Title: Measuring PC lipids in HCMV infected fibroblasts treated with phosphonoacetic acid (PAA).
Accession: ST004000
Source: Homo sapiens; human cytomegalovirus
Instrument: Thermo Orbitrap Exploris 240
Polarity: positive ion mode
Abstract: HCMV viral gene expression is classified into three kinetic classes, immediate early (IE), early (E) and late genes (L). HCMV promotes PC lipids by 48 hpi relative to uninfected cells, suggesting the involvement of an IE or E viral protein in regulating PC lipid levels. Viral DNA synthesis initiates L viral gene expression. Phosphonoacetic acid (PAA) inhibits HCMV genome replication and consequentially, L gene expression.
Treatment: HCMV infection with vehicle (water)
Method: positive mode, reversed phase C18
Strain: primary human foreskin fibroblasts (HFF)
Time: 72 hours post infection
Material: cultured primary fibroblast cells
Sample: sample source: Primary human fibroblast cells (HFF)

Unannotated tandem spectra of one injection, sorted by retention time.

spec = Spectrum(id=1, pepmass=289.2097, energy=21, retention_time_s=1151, mz_values=[88.1120,165.0730,226.2273,145.9360,106.0907,256.8623,114.1077], intensity_values=[1.000,0.126,0.116,0.114,0.109,0.099,0.096])

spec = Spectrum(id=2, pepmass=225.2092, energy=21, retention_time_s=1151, mz_values=[102.1277,100.1120,88.1121,186.8153], intensity_values=[1.000,0.694,0.151,0.066])

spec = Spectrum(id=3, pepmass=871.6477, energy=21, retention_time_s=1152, mz_values=[209.2011,498.6681,309.8536,122.0412,434.0372,100.0717,476.2884,751.3578,542.5770,653.2701,349.8726,458.8084,141.1489,265.0113], intensity_values=[1.000,0.115,0.105,0.095,0.095,0.093,0.093,0.093,0.091,0.088,0.087,0.082,0.082,0.081])

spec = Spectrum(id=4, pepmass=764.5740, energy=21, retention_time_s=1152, mz_values=[102.1277,764.5738], intensity_values=[1.000,0.398])

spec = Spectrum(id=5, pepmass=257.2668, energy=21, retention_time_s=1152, mz_values=[257.2667,196.0051,195.0125,194.0088,62.9001], intensity_values=[1.000,0.019,0.017,0.013,0.009])

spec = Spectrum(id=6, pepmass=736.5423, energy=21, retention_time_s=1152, mz_values=[736.5421,663.4526,607.3907,551.3260,297.8225,106.0664,182.0249,408.1966,251.0153,208.1752,594.4705,126.0824,327.6660,251.7667], intensity_values=[1.000,0.188,0.160,0.089,0.034,0.033,0.032,0.032,0.032,0.032,0.032,0.031,0.029,0.029])

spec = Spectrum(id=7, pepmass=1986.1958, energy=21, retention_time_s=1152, mz_values=[1612.7935,1265.0420,159.5908,1008.3183,263.0076,1146.4529,1247.9647,657.8943,665.2690,255.8792,598.8187,1440.6210,319.0169,396.3160,917.9005,437.5624,1005.5576], intensity_values=[1.000,0.969,0.963,0.941,0.937,0.923,0.913,0.876,0.871,0.833,0.832,0.821,0.815,0.804,0.802,0.790,0.784])

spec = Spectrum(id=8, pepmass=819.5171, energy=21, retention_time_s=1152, mz_values=[156.1747,404.2876,423.7440,86.0568,225.8093,254.8016,246.1244], intensity_values=[1.000,0.489,0.487,0.485,0.429,0.418,0.411])

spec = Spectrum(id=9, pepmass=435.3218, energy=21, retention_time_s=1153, mz_values=[203.0853,435.3249,75.0687,250.7304], intensity_values=[1.000,0.423,0.220,0.204])

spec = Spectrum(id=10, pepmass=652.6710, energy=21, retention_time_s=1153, mz_values=[88.1120,652.6730,565.5661,479.2467,84.0276,70.0956,301.3268,231.1265,238.7813,260.1788,387.7759], intensity_values=[1.000,0.530,0.128,0.081,0.078,0.077,0.076,0.075,0.074,0.071,0.070])

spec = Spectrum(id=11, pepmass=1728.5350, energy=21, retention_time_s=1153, mz_values=[531.3205,393.1625,221.3824,203.0697,347.2668,1399.9426,587.6722,353.1398,388.7571], intensity_values=[1.000,0.959,0.936,0.926,0.913,0.902,0.883,0.846,0.820])

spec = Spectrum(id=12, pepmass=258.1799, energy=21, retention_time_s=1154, mz_values=[258.1791,196.0050,214.0192], intensity_values=[1.000,0.069,0.032])

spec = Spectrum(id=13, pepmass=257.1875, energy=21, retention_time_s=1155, mz_values=[257.1876,195.0128,196.0059,139.9962,64.0412,170.9267], intensity_values=[1.000,0.029,0.018,0.009,0.008,0.008])

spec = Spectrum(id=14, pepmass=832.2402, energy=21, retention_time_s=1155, mz_values=[832.2378,355.0699,299.0625,359.0293,221.0853,281.0511,239.0954,415.0350,149.0445,429.0872,97.8907,225.7953,621.3047,316.0349,124.9619], intensity_values=[1.000,0.421,0.243,0.132,0.121,0.100,0.084,0.081,0.075,0.074,0.059,0.058,0.057,0.057,0.056])

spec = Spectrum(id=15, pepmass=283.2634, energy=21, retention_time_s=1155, mz_values=[283.2630,241.1120,91.9246,218.1270], intensity_values=[1.000,0.075,0.065,0.061])

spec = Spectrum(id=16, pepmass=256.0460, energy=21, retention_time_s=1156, mz_values=[256.0459,194.0091,125.1073,88.0756], intensity_values=[1.000,0.513,0.092,0.076])

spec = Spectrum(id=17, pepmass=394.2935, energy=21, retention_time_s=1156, mz_values=[209.1169,150.0265,219.1702,195.1232,353.8022,86.0617,144.9771], intensity_values=[1.000,0.857,0.602,0.585,0.512,0.458,0.441])

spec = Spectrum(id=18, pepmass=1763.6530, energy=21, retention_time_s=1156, mz_values=[1372.0016,1548.6985,878.9706,728.5423,608.6499,285.5535,596.4658], intensity_values=[1.000,0.992,0.979,0.846,0.842,0.833,0.824])

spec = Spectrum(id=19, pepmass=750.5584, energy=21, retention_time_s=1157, mz_values=[88.1120,750.5583], intensity_values=[1.000,0.643])

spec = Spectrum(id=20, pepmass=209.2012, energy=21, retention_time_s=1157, mz_values=[209.2010,149.0233,167.0338], intensity_values=[1.000,0.036,0.006])

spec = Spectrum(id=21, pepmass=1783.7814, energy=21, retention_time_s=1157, mz_values=[887.7491,252.7447,161.4590,284.8251,390.6609,460.1671,306.1512,231.7251,173.4580,283.7177], intensity_values=[1.000,0.942,0.901,0.889,0.883,0.848,0.816,0.812,0.808,0.787])

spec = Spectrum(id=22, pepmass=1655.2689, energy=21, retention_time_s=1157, mz_values=[417.4619,787.2355,231.3698,160.8293,176.9110,173.6393,182.9611,254.8204,197.0720], intensity_values=[1.000,0.992,0.974,0.941,0.925,0.894,0.887,0.886,0.877])

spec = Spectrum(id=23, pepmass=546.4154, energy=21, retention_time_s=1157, mz_values=[156.1386,413.1779,182.2252,65.9345,291.1808], intensity_values=[1.000,0.342,0.298,0.288,0.279])

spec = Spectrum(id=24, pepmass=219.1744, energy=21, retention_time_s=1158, mz_values=[219.1743,61.0513,196.0688,149.9056,75.0668], intensity_values=[1.000,0.026,0.024,0.023,0.021])

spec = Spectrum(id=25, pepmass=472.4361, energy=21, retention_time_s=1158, mz_values=[102.1279,154.8222,223.2732,180.0708,408.7253,302.2014], intensity_values=[1.000,0.314,0.312,0.307,0.284,0.262])

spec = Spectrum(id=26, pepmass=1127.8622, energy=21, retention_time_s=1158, mz_values=[355.0461,851.1356,353.9110,711.9023,625.0365,220.1120,274.2332], intensity_values=[1.000,0.983,0.966,0.964,0.932,0.785,0.731])

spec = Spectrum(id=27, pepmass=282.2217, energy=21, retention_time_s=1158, mz_values=[282.2216,61.9024,257.7918,129.1132,228.2655,243.9774,122.9979], intensity_values=[1.000,0.043,0.043,0.039,0.039,0.038,0.038])

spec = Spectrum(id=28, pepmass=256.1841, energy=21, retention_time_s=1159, mz_values=[256.1842,194.0094,88.0757], intensity_values=[1.000,0.041,0.005])

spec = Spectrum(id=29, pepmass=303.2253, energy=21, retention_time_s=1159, mz_values=[102.1277,117.1492,105.9387,63.0856,150.8420], intensity_values=[1.000,0.084,0.084,0.077,0.071])

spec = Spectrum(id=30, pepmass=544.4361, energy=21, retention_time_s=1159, mz_values=[227.0835,374.8399,421.0022,279.8890,266.2282,379.9988,158.9640], intensity_values=[1.000,0.426,0.405,0.400,0.373,0.362,0.358])
